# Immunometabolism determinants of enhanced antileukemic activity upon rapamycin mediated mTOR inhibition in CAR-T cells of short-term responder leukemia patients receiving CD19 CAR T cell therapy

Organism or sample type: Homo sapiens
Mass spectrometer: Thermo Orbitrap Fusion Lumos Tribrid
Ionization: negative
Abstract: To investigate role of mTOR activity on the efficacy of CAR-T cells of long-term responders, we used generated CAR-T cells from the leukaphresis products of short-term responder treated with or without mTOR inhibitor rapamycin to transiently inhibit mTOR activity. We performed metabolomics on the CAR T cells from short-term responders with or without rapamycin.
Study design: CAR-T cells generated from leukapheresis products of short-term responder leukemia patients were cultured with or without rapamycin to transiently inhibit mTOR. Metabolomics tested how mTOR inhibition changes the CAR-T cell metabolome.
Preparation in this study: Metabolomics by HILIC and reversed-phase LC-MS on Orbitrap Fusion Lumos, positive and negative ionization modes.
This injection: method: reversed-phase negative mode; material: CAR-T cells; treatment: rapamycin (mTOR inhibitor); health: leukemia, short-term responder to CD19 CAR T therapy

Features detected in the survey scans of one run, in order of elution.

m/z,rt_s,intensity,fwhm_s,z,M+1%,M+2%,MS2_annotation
195.8119,81,4.7e7,12,-,-,-,
193.8167,81,2.8e6,12,-,-,-,
177.8453,81,1.1e6,12,-,-,-,
196.8954,84,1.2e6,15,-,-,-,
133.0144,89,1.1e6,6,1,6,-,
205.8400,91,4.1e6,19,1,2,89,
209.8341,91,1.2e6,19,1,2,11,
215.8687,92,1.6e6,12,1,2,-,
116.9286,94,7.4e6,28,-,-,-,
134.8947,94,1.8e6,4,-,-,-,
284.9635,94,1.2e6,4,1,6,92,
117.9287,94,9.1e5,27,-,-,-,
157.8631,94,9.0e5,7,-,-,-,
323.0288,97,3.2e6,5,1,10,2,
217.8656,97,1.0e6,7,-,-,-,
209.8338,98,8.8e5,5,-,-,-,
346.0559,99,1.4e7,5,1,11,2,C10H13N5O7P-
197.8080,99,6.1e6,5,1,2,48,
195.8112,99,4.9e6,5,-,-,-,
205.8398,99,2.8e6,5,1,2,93,
225.8974,99,1.3e6,10,1,3,-,
606.0750,100,1.2e6,15,1,20,-,
354.1623,101,1.0e6,5,1,14,-,
286.1747,101,7.2e6,4,1,12,2,
124.1219,101,4.8e6,4,1,6,1,
306.0767,101,1.7e6,4,1,12,5,
196.1431,101,1.7e6,4,1,9,-,
384.1517,101,1.3e6,4,1,12,-,
322.1516,101,9.8e5,4,1,13,32,
344.1336,101,9.8e5,4,1,13,34,
375.0630,101,8.2e5,4,1,20,29,
213.8893,102,1.1e6,4,-,-,-,
362.0510,102,8.1e5,6,1,11,-,
347.0400,102,7.9e5,5,1,11,-,
215.8862,102,7.5e5,4,-,-,-,
257.8193,103,8.9e5,11,-,-,-,
255.8223,103,8.7e5,11,-,-,-,
195.0448,107,7.2e7,5,1,7,2,
293.9621,107,4.9e6,6,-,-,-,
413.0794,107,3.3e6,4,1,14,5,
194.0392,107,2.1e6,6,-,-,-,
283.9331,107,1.7e6,6,1,4,32,
114.0274,107,1.6e6,5,1,6,-,
113.0213,107,1.4e6,4,-,-,-,
188.9802,107,1.2e6,5,-,-,-,
294.9698,107,9.3e5,5,1,6,16,
444.0089,107,3.8e6,4,1,18,5,
191.0202,107,1.8e6,5,1,6,2,Citric acid; C6H8O7 [M-H]-
465.9907,107,1.4e6,5,1,18,5,
113.9883,109,4.2e6,2,-,-,-,
114.9894,109,7.9e5,2,-,-,-,
112.9805,110,1.6e6,4,-,-,-,
361.9494,110,9.5e5,8,1,11,3,
112.9853,112,2.6e8,11,1,2,-,
212.9108,112,9.6e5,10,-,-,-,
226.9785,112,2.3e7,8,1,5,1,C4HF6O4-
248.9604,114,7.2e6,9,1,4,-,
112.9914,114,9.0e5,9,-,-,-,
507.8755,115,3.7e6,8,1,10,2,
351.8434,115,2.6e6,8,1,3,58,
411.8935,115,2.4e6,7,1,7,-,
429.8595,115,2.0e6,7,1,8,31,
439.8884,115,1.7e6,8,1,9,2,
402.8987,115,1.6e6,8,1,13,6,
384.9354,115,1.5e6,9,1,7,-,
538.8735,115,1.4e6,7,1,14,8,
643.8510,115,1.2e6,6,1,16,3,
575.8633,115,7.9e5,7,1,12,4,
273.8272,117,1.8e6,13,1,3,88,
112.9817,119,1.1e6,3,-,-,-,
128.0352,120,1.9e7,6,1,6,1,C5H6NO3-
196.0228,120,1.0e6,6,1,7,-,
279.0599,120,8.1e5,5,1,11,-,
611.1450,125,2.4e6,7,1,25,10,
215.8685,126,9.9e5,8,-,-,-,
205.8398,127,1.4e6,8,1,2,91,
207.9312,127,1.1e6,19,1,4,8,
225.8974,127,1.0e6,10,-,-,-,
265.9668,132,1.9e6,9,1,8,-,
265.0781,133,5.4e6,6,1,9,2,
296.0077,133,3.9e6,6,-,-,-,
197.8080,133,3.6e6,24,1,2,49,
281.8861,133,3.5e6,7,1,5,96,
195.8111,133,3.1e6,22,-,-,-,
245.9094,133,1.8e6,8,1,4,64,
220.9695,133,1.2e6,7,1,5,12,
285.8801,133,1.0e6,7,1,5,10,
121.0443,133,5.3e7,6,1,4,1,
120.0386,134,9.8e5,6,-,-,-,
207.8368,140,1.3e6,59,1,2,31,
205.8398,142,1.4e6,57,1,2,-,
215.8685,142,1.0e6,68,1,2,63,
225.8974,148,9.2e5,88,-,-,-,
235.9261,149,3.8e6,174,-,-,-,
207.9311,149,1.1e6,173,-,-,-,
145.9309,149,7.7e5,23,-,-,-,
116.9286,233,1.9e6,100,-,-,-,
112.9856,234,2.5e6,11,-,-,-,
112.9857,265,2.5e6,26,-,-,-,
112.9857,277,2.4e6,20,-,-,-,
112.9857,291,2.5e6,12,-,-,-,
112.9856,303,2.4e6,5,-,-,-,
112.9856,314,2.5e6,26,-,-,-,
716.2334,316,1.2e6,6,1,39,9,C28H36F2N7O13-
319.0133,316,1.2e6,13,1,12,6,
430.0746,316,1.0e6,10,-,-,-,
596.1570,316,9.0e5,7,1,28,6,
550.1513,316,8.4e5,7,1,39,9,
233.0625,316,1.5e6,12,1,10,1,
431.0814,316,9.1e5,9,1,18,21,
165.0751,317,4.0e6,9,1,9,-,
116.9286,336,1.3e6,22,-,-,-,
112.9857,352,2.4e6,7,-,-,-,
112.9857,358,2.4e6,19,-,-,-,
116.9286,358,1.2e6,19,-,-,-,
116.9286,374,1.1e6,26,-,-,-,
112.9857,377,2.3e6,12,-,-,-,
112.9857,393,2.3e6,14,-,-,-,
116.9286,401,1.1e6,93,-,-,-,
327.1280,445,2.3e6,34,1,16,2,
165.0751,448,1.4e6,33,1,9,-,
112.9857,479,2.3e6,81,-,-,-,
112.9857,484,2.3e6,2,-,-,-,
112.9857,487,2.3e6,6,-,-,-,
198.9364,508,2.4e6,230,-,-,-,
112.9857,519,2.4e6,40,-,-,-,
180.9735,532,7.9e5,96,1,4,-,
112.9856,533,2.5e6,16,-,-,-,
218.1034,539,7.8e5,4,1,9,-,C9H17NO5 [M-H]-
174.9561,544,9.4e5,411,-,-,-,
151.0707,549,2.1e7,2,-,-,-,
150.0683,551,6.1e6,2,-,-,-,
151.0705,552,1.5e8,5,1,0,1,
173.0526,552,7.5e6,6,-,-,-,
106.0776,552,5.3e6,5,-,-,-,
325.1308,552,3.7e6,4,-,-,-,
356.0605,552,3.6e6,5,1,34,2,
347.1128,552,3.0e6,5,-,-,-,
365.0759,552,1.6e6,4,1,7,7,
219.0581,552,1.1e6,6,-,-,-,
369.0946,552,1.1e6,6,-,-,-,
341.0958,552,9.6e5,5,-,-,-,
530.1202,552,8.4e5,5,1,7,-,
387.0580,552,7.5e5,5,1,8,7,
250.9956,552,7.4e5,8,1,3,15,
259.0033,553,9.4e5,8,-,-,-,
295.9932,554,1.0e6,8,1,3,2,
241.0403,554,7.5e5,9,-,-,-,
112.9856,560,2.4e6,14,-,-,-,
198.9364,562,1.9e6,85,-,-,-,
112.9856,565,2.5e6,13,-,-,-,
116.9286,572,8.7e5,82,-,-,-,
112.9856,583,2.6e6,14,-,-,-,
112.9856,589,2.6e6,3,-,-,-,
190.9285,589,7.7e5,164,-,-,-,
112.9856,592,2.6e6,9,-,-,-,
178.0510,603,7.7e5,4,1,9,-,
112.9856,614,2.8e6,16,-,-,-,C2F3O2-
116.9285,614,1.3e6,42,-,-,-,
116.9285,619,1.4e6,7,-,-,-,
112.9856,620,2.9e6,7,-,-,-,C2F3O2-
112.9856,623,2.9e6,4,-,-,-,
116.9285,626,1.4e6,8,-,-,-,
235.9261,627,3.0e6,192,-,-,-,
165.0751,627,1.2e6,4,1,9,-,
112.9856,629,3.0e6,5,-,-,-,C2F3O2-
112.9856,631,3.0e6,2,-,-,-,C2F3O2-
116.9285,631,1.5e6,2,-,-,-,
116.9285,634,1.5e6,3,-,-,-,
174.9561,637,1.0e6,219,-,-,-,
193.0699,640,2.1e6,4,1,9,11,
173.0819,640,1.8e6,6,1,9,-,C8H13O4-
112.9856,645,3.7e6,29,-,-,-,C2F3O2-
116.9285,651,1.8e6,20,-,-,-,
116.9285,656,1.8e6,6,-,-,-,
261.1342,657,1.1e6,5,1,14,-,C12H21O6-
127.0765,657,8.6e5,7,1,8,-,
171.0663,658,3.8e6,7,1,9,-,C8H11O4-
112.9856,666,3.8e6,6,-,-,-,C2F3O2-
116.9285,666,2.0e6,6,-,-,-,
112.9856,668,3.6e6,6,-,-,-,C2F3O2-
116.9285,669,1.9e6,6,-,-,-,
187.0976,671,4.4e6,5,1,10,-,C9H15O4-
116.9285,677,2.0e6,8,-,-,-,
227.0926,681,1.0e6,5,1,12,-,C11H15O5-
214.1448,684,7.5e5,4,1,12,-,C11H20NO3-
353.0488,687,2.7e6,6,1,20,4,
112.9856,688,3.8e6,16,-,-,-,C2F3O2-
112.9856,693,4.1e6,4,-,-,-,
228.9939,693,1.0e6,40,-,-,-,C4H3F6O4-
116.9285,697,2.4e6,13,-,-,-,
201.1132,699,3.5e6,5,1,11,-,C10H17O4-
116.9286,701,2.5e6,3,-,-,-,
112.9856,704,3.7e6,4,-,-,-,C2F3O2-
116.9285,705,2.6e6,4,-,-,-,
241.0105,705,8.6e5,88,-,-,-,C6H4F7O2-
299.1864,708,8.6e5,24,1,17,-,C16H27O5-
116.9286,709,2.7e6,3,-,-,-,
228.1605,710,3.4e6,5,1,13,-,
259.0010,713,1.4e6,67,1,8,-,
112.9856,715,3.6e6,9,-,-,-,C2F3O2-
116.9286,715,2.9e6,5,-,-,-,
228.9909,722,1.1e6,17,1,7,-,C4H3F6O4-
180.9895,722,7.6e5,46,-,-,-,
215.1288,723,3.5e6,5,1,13,-,C11H19O4-
247.0008,726,1.4e6,18,1,6,-,
112.9856,730,4.1e6,16,-,-,-,C2F3O2-
116.9285,732,3.5e6,19,-,-,-,
242.1762,733,8.7e6,4,1,14,-,C13H24NO3-
112.9856,735,4.0e6,2,-,-,-,C2F3O2-
116.9285,737,3.7e6,3,-,-,-,
261.0572,737,1.7e6,4,1,12,-,
279.0071,739,2.0e6,8,1,7,-,
112.9856,744,4.4e6,9,-,-,-,
223.0000,744,1.2e6,32,-,-,-,C6H2F7O-
229.1445,746,2.3e6,4,1,13,8,
246.9811,746,1.6e6,7,-,-,-,
273.0166,746,1.1e6,67,-,-,-,
303.2178,747,8.4e5,4,1,18,-,
281.1756,749,1.2e6,4,1,17,-,
192.9894,749,1.1e6,57,-,-,-,
325.1657,749,7.7e5,6,1,20,-,
238.9948,750,1.1e6,19,-,-,-,
112.9856,750,4.5e6,12,-,-,-,C2F3O2-
264.9914,750,3.3e6,7,1,6,-,
218.9884,750,1.1e6,15,-,-,-,
220.9843,751,8.6e5,25,-,-,-,
296.9979,754,2.4e6,7,1,7,-,
265.1477,758,3.1e6,39,-,-,-,C12H26O4S [M-H]-
324.9923,758,8.0e5,68,-,-,-,
186.9988,758,7.9e5,55,-,-,-,
278.9877,761,1.3e6,8,-,-,-,
262.9946,761,7.9e5,68,-,-,-,
305.0230,761,1.1e6,54,-,-,-,
276.9914,762,1.1e6,66,-,-,-,
207.1026,762,9.4e5,5,-,-,-,
329.0043,763,9.5e5,26,-,-,-,
229.0093,763,9.4e5,21,-,-,-,
214.9937,764,8.4e5,41,-,-,-,
112.9856,766,4.4e6,12,-,-,-,C2F3O2-
240.9906,767,2.4e6,5,1,6,-,
193.0870,767,1.7e6,4,1,13,-,
243.1601,767,2.4e6,4,1,15,-,C13H23O4-
291.0074,767,2.0e6,53,1,8,-,
283.0009,767,1.2e6,51,-,-,-,
287.0125,768,8.6e5,42,-,-,-,
285.2070,769,3.0e6,9,1,17,-,
303.0073,769,8.5e5,55,-,-,-,
311.1688,770,1.1e6,74,-,-,-,C17H27O3S-
319.0019,770,9.8e5,65,-,-,-,
256.9854,771,3.3e6,5,1,7,-,
305.0034,773,1.4e6,37,-,-,-,
361.0103,773,1.1e6,60,-,-,-,
258.9812,773,1.0e6,7,-,-,-,
253.1445,774,8.2e5,5,-,-,-,
356.9988,775,1.6e6,40,1,9,-,
272.9969,775,8.0e5,48,-,-,-,
316.9866,776,7.5e5,21,-,-,-,
320.9980,776,1.2e6,25,-,-,-,
333.0176,777,8.1e5,79,-,-,-,
318.9825,777,8.1e5,38,-,-,-,
300.9918,778,1.2e6,53,-,-,-,
280.9851,779,7.4e5,46,-,-,-,
116.9285,779,6.5e6,45,-,-,-,
323.0136,779,1.8e6,56,-,-,-,
336.9925,779,9.1e5,76,-,-,-,
331.2491,780,5.6e6,4,1,18,-,
314.9887,780,1.8e6,5,-,-,-,
337.0293,780,1.1e6,44,-,-,-,
284.9969,780,9.1e5,55,-,-,-,
447.1344,781,1.2e6,11,1,23,-,
274.9759,782,2.0e6,4,-,-,-,
335.0136,782,7.9e5,64,-,-,-,
308.9980,785,1.6e6,63,-,-,-,
353.0042,785,1.0e6,60,-,-,-,
332.9982,785,8.8e5,61,-,-,-,
204.9893,785,7.8e5,52,-,-,-,
379.0008,786,1.2e6,53,-,-,-,
346.9948,786,9.9e5,22,-,-,-,
338.9885,786,9.6e5,23,-,-,-,
309.1709,787,1.8e6,5,1,17,-,C17H25O5-
257.1758,788,8.9e5,5,-,-,-,
293.1760,789,9.2e6,4,1,18,-,
236.1054,789,2.7e6,4,1,15,-,
221.1547,789,1.9e6,4,1,14,-,
279.1598,789,1.1e6,4,1,20,-,
361.1632,789,1.1e6,4,1,18,-,
374.9892,790,1.0e6,32,-,-,-,
369.0353,790,7.8e5,53,-,-,-,
207.1390,790,2.9e6,7,1,15,-,
325.0097,790,1.1e6,27,-,-,-,
191.1078,791,2.0e6,5,1,13,-,
357.0161,792,8.3e5,36,-,-,-,
374.2447,793,2.0e6,4,1,23,-,
420.2507,794,9.6e5,4,1,26,-,
355.0197,794,1.7e6,56,-,-,-,
298.9943,794,8.2e5,12,-,-,-,
297.1531,794,7.7e5,47,-,-,-,
309.1710,795,1.4e6,5,1,21,-,
116.9285,796,7.6e6,17,-,-,-,
395.2437,796,2.2e6,4,1,22,-,
337.0098,797,1.0e6,42,-,-,-,
411.0079,797,7.9e5,65,-,-,-,
370.9947,798,9.2e5,40,-,-,-,
322.9942,798,1.1e6,40,-,-,-,
285.2070,799,1.1e6,7,1,19,-,C16H29O4-
375.0068,799,9.2e5,42,-,-,-,
317.0039,799,8.7e5,57,-,-,-,
341.0040,800,1.8e6,93,-,-,-,
343.0004,800,1.1e6,31,-,-,-,
397.0107,800,8.7e5,51,-,-,-,
116.9285,803,7.7e6,4,-,-,-,
239.1289,803,2.1e6,4,1,13,-,C13H19O4-
195.1390,803,1.2e6,4,-,-,-,
363.0074,803,8.7e5,53,-,-,-,
385.0103,803,8.3e5,65,-,-,-,
334.9950,803,7.9e5,71,-,-,-,
355.0003,805,1.3e6,35,-,-,-,
377.0044,805,7.8e5,57,-,-,-,
395.0139,805,7.4e5,73,-,-,-,
313.2386,807,1.5e6,6,1,19,-,
431.1841,808,7.7e6,4,1,21,4,
421.1556,808,8.3e5,5,-,-,-,
116.9285,809,8.4e6,7,-,-,-,
285.2070,809,1.7e6,6,1,19,-,
417.0171,809,1.0e6,49,-,-,-,
449.0235,809,7.4e5,64,-,-,-,
293.1762,809,3.5e6,4,1,16,-,C17H25O4-
194.0822,810,3.8e6,4,1,13,-,
415.0018,810,9.8e5,50,-,-,-,
419.0139,810,8.1e5,46,-,-,-,
435.0077,811,9.5e5,52,-,-,-,
116.9285,812,8.3e6,3,-,-,-,
447.0081,816,7.9e5,61,-,-,-,
394.9952,816,7.4e5,56,-,-,-,
372.9910,817,8.6e5,29,-,-,-,
655.1480,819,2.5e6,4,1,31,-,
116.9285,826,8.7e6,2,-,-,-,
662.3316,833,1.4e6,5,1,34,-,
116.9285,836,9.6e6,8,-,-,-,
524.2781,841,1.3e6,4,1,34,-,LPE 22:6; C27H44NO7P [M-H]-
500.2782,844,3.8e6,4,1,27,-,
116.9285,845,9.8e6,8,-,-,-,
285.2071,845,7.7e5,5,-,-,-,C16H29O4-
239.0674,846,8.7e5,4,-,-,-,
116.9285,848,1.0e7,3,-,-,-,
116.9285,851,9.6e6,2,-,-,-,
526.2939,852,1.1e6,5,1,30,-,
233.1547,853,1.6e6,4,1,14,-,
286.9439,854,8.1e5,4,-,-,-,
288.9410,854,7.8e5,4,-,-,-,
221.1547,856,1.9e6,4,1,18,-,
327.2542,856,1.0e6,6,1,20,-,
116.9285,858,1.0e7,5,-,-,-,
830.5910,861,7.5e5,94,-,-,-,PC 36:2; C44H84NO8P [M+HCOO]-
747.5659,862,1.5e6,86,-,-,-,
528.2731,862,9.4e5,4,1,26,-,
116.9285,865,1.0e7,5,-,-,-,
804.5754,872,1.0e6,72,1,46,-,
116.9285,874,1.1e7,9,-,-,-,
116.9285,877,1.0e7,6,-,-,-,
250.1448,879,2.5e6,4,1,16,-,
116.9285,883,1.1e7,23,-,-,-,
249.1496,890,1.2e6,4,-,-,-,C15H21O3-
112.9856,891,6.3e6,134,-,-,-,C2F3O2-
369.3010,897,1.3e6,6,1,24,-,
293.1793,899,2.9e6,68,-,-,-,C14H29O4S-
826.5604,899,1.1e6,73,-,-,-,
339.2905,905,1.1e6,6,1,22,-,
116.9285,905,1.1e7,12,-,-,-,
165.0409,912,8.1e5,7,-,-,-,
223.0284,912,7.7e5,7,-,-,-,
239.0598,912,7.5e5,5,-,-,-,
116.9285,920,1.1e7,3,-,-,-,
681.2967,920,1.1e6,4,1,41,-,
116.9285,924,1.1e7,3,-,-,-,
321.2107,924,1.0e6,79,1,19,-,C16H33O4S-
112.9856,926,6.6e6,27,-,-,-,C2F3O2-
116.9285,927,1.1e7,6,-,-,-,
228.9940,927,3.2e6,154,-,-,-,C4H3F6O4-
182.9886,931,1.2e7,179,-,-,-,C3HF6O2-
411.3482,935,1.5e6,6,1,27,-,
144.9235,937,7.3e6,31,-,-,-,
117.9286,939,1.5e6,193,-,-,-,
173.0455,941,1.1e6,88,-,-,-,C7H9O5-
134.8947,941,1.1e6,13,-,-,-,
116.9285,941,1.2e7,10,-,-,-,
144.9235,941,9.5e6,4,-,-,-,
100.9336,941,8.0e6,32,-,-,-,
298.9431,943,7.3e6,21,1,4,-,
381.3373,945,1.0e6,6,-,-,-,
223.0284,945,7.9e5,7,-,-,-,
239.0597,945,7.8e5,5,-,-,-,
116.9285,948,1.1e7,11,-,-,-,
100.9336,953,7.9e6,9,-,-,-,
326.9888,953,1.1e6,85,-,-,-,
144.9235,954,9.2e6,9,-,-,-,
273.0165,954,7.4e5,99,-,-,-,
116.9285,958,1.2e7,6,-,-,-,
419.0327,958,1.1e6,111,-,-,-,
